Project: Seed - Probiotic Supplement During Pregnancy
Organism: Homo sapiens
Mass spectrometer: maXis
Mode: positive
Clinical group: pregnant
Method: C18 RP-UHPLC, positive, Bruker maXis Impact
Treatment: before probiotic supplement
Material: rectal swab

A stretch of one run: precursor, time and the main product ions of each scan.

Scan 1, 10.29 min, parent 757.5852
{"mzs": [757.585, 755.590, 755.552, 754.596],
 "intensities": [9999, 71, 60, 64]}

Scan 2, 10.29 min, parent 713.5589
{"mzs": [713.559, 711.558, 710.567, 429.264],
 "intensities": [9999, 155, 221, 50]}

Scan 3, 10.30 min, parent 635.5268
{"mzs": [635.527, 633.506, 633.151, 632.474, 413.370, 412.368, 411.367, 349.205, 321.172, 307.264, 227.202, 209.117, 147.120],
 "intensities": [9999, 983, 109, 102, 53, 253, 1193, 72, 51, 81, 62, 51, 52]}

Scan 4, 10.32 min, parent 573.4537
{"mzs": [573.453, 571.432, 570.474, 513.400, 459.359, 417.337, 412.368, 411.369, 318.211, 317.212, 291.196, 290.184, 289.179, 287.169, 275.165, 262.153, 261.148, 165.093],
 "intensities": [7973, 615, 665, 258, 451, 359, 201, 250, 233, 547, 820, 609, 3037, 220, 435, 1765, 9999, 201]}

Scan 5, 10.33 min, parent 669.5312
{"mzs": [669.532, 667.537, 667.336, 666.542, 391.191, 389.234, 387.216, 386.236, 386.208, 385.232, 385.208, 383.223, 355.079, 342.021, 239.099, 227.201, 117.959, 115.965],
 "intensities": [9999, 752, 106, 667, 67, 259, 211, 95, 95, 229, 229, 200, 72, 163, 69, 104, 89, 82]}

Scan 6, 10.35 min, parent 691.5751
{"mzs": [689.518, 688.492, 363.176, 229.209, 228.206, 227.202],
 "intensities": [586, 245, 231, 237, 1830, 9999]}

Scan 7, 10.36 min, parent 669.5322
{"mzs": [669.532, 667.533, 666.541, 401.234, 387.257, 227.203],
 "intensities": [9999, 88, 99, 75, 53, 58]}

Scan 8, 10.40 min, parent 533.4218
{"mzs": [533.421, 531.386, 518.495, 408.790, 363.788, 318.789, 280.267, 264.271, 263.258, 262.256, 252.275, 250.253, 250.152, 249.148],
 "intensities": [1875, 958, 205, 305, 275, 278, 464, 1546, 353, 1734, 216, 213, 1686, 9999]}

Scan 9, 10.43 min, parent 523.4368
{"mzs": [523.436, 521.422, 506.497, 282.282, 268.265, 265.276, 264.271, 252.266, 251.258, 250.255, 250.215, 243.139, 238.254, 236.236],
 "intensities": [9999, 218, 267, 260, 1249, 593, 2120, 250, 1589, 8129, 164, 892, 875, 190]}

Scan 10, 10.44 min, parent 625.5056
{"mzs": [625.505, 623.035, 622.033, 558.020, 541.012, 540.009, 477.993, 475.997, 455.990, 415.975, 413.981, 393.974, 331.957],
 "intensities": [3176, 2798, 9999, 498, 273, 1374, 555, 331, 298, 214, 241, 324, 206]}

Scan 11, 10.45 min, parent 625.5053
{"mzs": [625.505, 623.035, 622.032, 558.020, 541.012, 540.010, 477.993, 475.997, 455.990, 415.976, 413.980, 393.974, 331.956, 317.175],
 "intensities": [5185, 2946, 9999, 500, 286, 1485, 591, 331, 323, 228, 225, 350, 211, 289]}

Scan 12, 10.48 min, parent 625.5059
{"mzs": [625.506, 623.036, 622.033, 558.020, 541.011, 540.010, 477.992, 475.997, 455.991, 393.974, 317.175],
 "intensities": [7939, 2876, 9999, 438, 295, 1330, 537, 346, 283, 346, 338]}
